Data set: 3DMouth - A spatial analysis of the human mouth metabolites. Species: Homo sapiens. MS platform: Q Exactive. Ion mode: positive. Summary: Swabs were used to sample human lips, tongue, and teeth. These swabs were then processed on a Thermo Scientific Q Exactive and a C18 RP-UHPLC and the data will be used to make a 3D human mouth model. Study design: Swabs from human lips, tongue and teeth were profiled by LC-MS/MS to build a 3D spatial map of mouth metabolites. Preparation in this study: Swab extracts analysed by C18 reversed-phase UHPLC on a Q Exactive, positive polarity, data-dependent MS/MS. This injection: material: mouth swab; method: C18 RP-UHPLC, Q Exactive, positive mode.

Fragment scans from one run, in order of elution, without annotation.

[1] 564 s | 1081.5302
strong (>30%): 1081.5238
medium (5-30%): 103.0756 147.1013
weak (<5%): 89.0601 95.0161 104.0789 133.0859 147.0471 255.2318 309.2780

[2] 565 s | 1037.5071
strong (>30%): 1037.4974
medium (5-30%): 103.0756 147.1012
weak (<5%): 87.0445 89.0601 95.0161 104.0789 133.0858 147.0469 225.0419

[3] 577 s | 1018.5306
strong (>30%): 103.0756
medium (5-30%): 89.0601 91.0577 133.0857 147.0470 147.1013 167.0552 239.0945 299.0611
weak (<5%): 87.0444

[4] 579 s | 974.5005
strong (>30%): 103.0756
medium (5-30%): 89.0601 91.0577 133.0858 147.0469 147.1013 167.0551 239.0945 299.0610 974.5013

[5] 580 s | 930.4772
strong (>30%): 103.0756
medium (5-30%): 89.0601 91.0578 147.0470 147.1014 167.0552 239.0946 299.0611 930.4739
weak (<5%): 133.0858

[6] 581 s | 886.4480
strong (>30%): 103.0756
medium (5-30%): 89.0601 91.0578 147.0470 147.1014 167.0552 239.0946 299.0612
weak (<5%): 95.0163 104.0789

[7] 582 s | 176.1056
strong (>30%): 134.0712 135.0790 176.1057
medium (5-30%): 82.0530 93.0451 94.0530 95.0607 135.0666 136.0741 136.0861

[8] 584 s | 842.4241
strong (>30%): 103.0756
medium (5-30%): 91.0578 147.0470 147.1014 167.0552 237.0789 239.0946 299.0611
weak (<5%): 89.0601 104.0789

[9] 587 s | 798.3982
strong (>30%): 103.0756
medium (5-30%): 91.0578 104.0789 147.1013 167.0551 237.0786 239.0945 299.0611
weak (<5%): 89.0610 225.0423

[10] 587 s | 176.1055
strong (>30%): 82.0530 134.0712 135.0790 176.1056
medium (5-30%): 93.0451 94.0529 95.0608 108.0684 136.0854 153.0894

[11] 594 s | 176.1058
strong (>30%): 82.0530 134.0711 135.0789 176.1055
medium (5-30%): 93.0450 94.0529 95.0607 136.0853 153.0893 161.0818

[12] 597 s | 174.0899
strong (>30%): 133.0634 134.0712 135.0789 174.0899
medium (5-30%): 82.0530 92.0373 93.0452 94.0529 128.1433 148.0867

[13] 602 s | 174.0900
strong (>30%): 134.0712 135.0789 174.0899
medium (5-30%): 82.0530 92.0373 93.0452 95.0607 128.1433 133.0634 148.0866

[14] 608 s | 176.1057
strong (>30%): 82.0530 134.0712 135.0790 176.1056
medium (5-30%): 93.0451 94.0529 95.0608 136.0858 153.0894 161.0819

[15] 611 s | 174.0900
strong (>30%): 134.0712 135.0789 174.0899
medium (5-30%): 82.0530 92.0373 93.0452 94.0529 95.0607 128.1433 133.0634

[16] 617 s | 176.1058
strong (>30%): 82.0530 134.0712 135.0790 176.1056
medium (5-30%): 93.0451 94.0530 95.0608 136.0740 136.0860 153.0894

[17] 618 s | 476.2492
strong (>30%): 155.0723 200.2402 433.2059
medium (5-30%): 111.0452 173.0831 201.2423 217.1104 434.2182
weak (<5%): 83.0504 129.0569

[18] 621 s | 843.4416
strong (>30%): 103.0756
medium (5-30%): 89.0611 91.0577 95.0163 104.0790 133.0876 147.0490 147.1014
weak (<5%): 225.0426 299.0667

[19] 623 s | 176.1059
strong (>30%): 134.0713 135.0790 176.1057
medium (5-30%): 82.0531 93.0451 94.0530 95.0608 136.0859 153.0895 161.0818

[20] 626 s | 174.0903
strong (>30%): 134.0712 135.0789 174.0898
medium (5-30%): 82.0530 92.0373 93.0451 94.0529 95.0607 128.1433 133.0634

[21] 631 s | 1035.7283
strong (>30%): 103.0756 1035.7294
medium (5-30%): 89.0601 147.1013 253.2157 255.2316 281.2466 309.2781
weak (<5%): 307.2627 949.6186

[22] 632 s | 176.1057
strong (>30%): 82.0530 134.0712 135.0790 176.1056
medium (5-30%): 93.0451 94.0529 95.0607 108.0684 136.0856 161.0819

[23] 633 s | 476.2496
strong (>30%): 155.0700 200.2370 433.2062
medium (5-30%): 111.0455 156.0752 173.0804 201.2433 217.1094 389.1870 434.2184

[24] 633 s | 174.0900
strong (>30%): 128.1433 133.0634 134.0712 135.0789 174.0899
medium (5-30%): 82.0530 92.0373 93.0451 95.0607 148.0867

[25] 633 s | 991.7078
strong (>30%): 103.0756 991.7037
medium (5-30%): 89.0611 147.1033 253.2159 255.2314 281.2471 309.2781
weak (<5%): 307.2681 906.5983

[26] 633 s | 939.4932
strong (>30%): 103.0756
medium (5-30%): 89.0611 91.0577 95.0164 133.0876 147.0491 147.1033 225.0426 299.0613
weak (<5%): 104.0791

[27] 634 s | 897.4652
strong (>30%): 103.0756
medium (5-30%): 89.0610 91.0578 95.0162 104.0791 133.0859 147.0470 147.1015 225.0422 309.2838

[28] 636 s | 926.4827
strong (>30%): 103.0756
medium (5-30%): 89.0611 91.0587 95.0163 104.0790 133.0859 147.0491 147.1014 225.0432
weak (<5%): 299.0620

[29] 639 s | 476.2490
strong (>30%): 155.0722 200.2370 433.2059
medium (5-30%): 111.0446 156.0749 173.0830 201.2432 217.1104 389.1890 434.2116

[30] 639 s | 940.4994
strong (>30%): 103.0756
medium (5-30%): 89.0601 91.0578 95.0163 104.0789 133.0859 147.0489 147.1014 225.0429 309.2779

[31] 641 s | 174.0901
strong (>30%): 134.0712 135.0789 174.0899
medium (5-30%): 82.0530 92.0373 93.0451 94.0529 95.0607 128.1433 133.0634

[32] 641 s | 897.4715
strong (>30%): 103.0756 309.2780
medium (5-30%): 87.0445 89.0611 91.0578 95.0162 104.0801 133.0860 147.1014 225.0462

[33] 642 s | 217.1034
strong (>30%): 111.0442 129.0545 155.0721 173.0806 175.0975
medium (5-30%): 134.0711 136.0886 149.0840 172.1329 176.0952

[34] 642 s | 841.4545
strong (>30%): 103.0756
medium (5-30%): 89.0601 91.0579 95.0163 104.0792 133.0859 147.0468 147.1015
weak (<5%): 225.0464 299.0622

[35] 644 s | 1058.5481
strong (>30%): 103.0756
medium (5-30%): 89.0602 104.0789 147.1034
weak (<5%): 87.0454 91.0587 95.0163 133.0859 147.0489 225.0461

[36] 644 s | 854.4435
strong (>30%): 103.0756 309.2780
medium (5-30%): 89.0611 95.0164 133.0876 147.0472 147.1013 310.2820
weak (<5%): 87.0454 104.0802

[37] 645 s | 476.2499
strong (>30%): 155.0722 200.2401 433.2066
medium (5-30%): 173.0830 201.2435 217.1107 389.1862 434.2164
weak (<5%): 111.0452

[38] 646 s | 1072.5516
strong (>30%): 103.0756
medium (5-30%): 89.0609 95.0172 147.1034
weak (<5%): 104.0798 133.0865

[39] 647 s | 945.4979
strong (>30%): 103.0756
medium (5-30%): 89.0610 147.1016 225.0461
weak (<5%): 95.0169 104.0797 133.0871 301.2134 363.2041 407.2294

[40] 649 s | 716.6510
strong (>30%): 89.0603 90.9781 103.0767 281.2521 309.2781
medium (5-30%): 81.0708 158.9658 226.9551 282.2555 310.2869

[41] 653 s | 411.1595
strong (>30%): 411.1615
weak (<5%): 90.9776 103.0762 161.1195 200.2393 301.1451

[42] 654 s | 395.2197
strong (>30%): 116.9734 173.0108 174.9923 177.0081 189.0054 331.1768 333.1789 349.1942 351.1898 367.1976

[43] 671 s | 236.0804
strong (>30%): 155.0700 201.9255 213.9222 236.0799
medium (5-30%): 163.0274 183.9119 203.9381 214.0853 219.9363 231.9326

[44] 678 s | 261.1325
strong (>30%): 149.0252 155.0723 173.0807 237.9081 261.1322
medium (5-30%): 84.9610 111.0445 129.0562 224.8979 256.8871

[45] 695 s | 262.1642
strong (>30%): 149.0253 155.0701 173.0831 215.9041 253.8841
medium (5-30%): 84.9610 111.0449 156.0755 217.1093 224.8999

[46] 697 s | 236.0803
strong (>30%): 213.9223
medium (5-30%): 155.0702 163.0281 173.0804 183.9121 201.9223 203.9382 219.9327 231.9329 236.0840

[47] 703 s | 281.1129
strong (>30%): 219.0760 237.0863
medium (5-30%): 89.0602 107.0705 175.0530 193.0998 220.0823 226.8955 236.8807 253.8850

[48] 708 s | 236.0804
strong (>30%): 201.9224 213.9223
medium (5-30%): 155.0700 169.9350 173.0832 183.9147 203.9380 219.9333 231.9329 236.0800

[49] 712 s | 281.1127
strong (>30%): 89.0601 219.0796 237.0870
medium (5-30%): 107.0718 149.0246 175.0525 193.0625 193.1001 220.0830 231.9024

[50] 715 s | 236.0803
strong (>30%): 201.9224 203.9382 213.9222
medium (5-30%): 155.0701 163.0299 173.0832 183.9123 219.9331 231.9326 236.0802

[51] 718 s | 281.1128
strong (>30%): 89.0602 107.0718 219.0761 237.0866
medium (5-30%): 150.0277 175.0511 193.1001 220.0814 231.9015 236.8810

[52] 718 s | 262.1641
strong (>30%): 149.0252 155.0722 173.0830
medium (5-30%): 84.9607 89.0606 111.0446 127.0764 156.0755 253.8829 256.8895
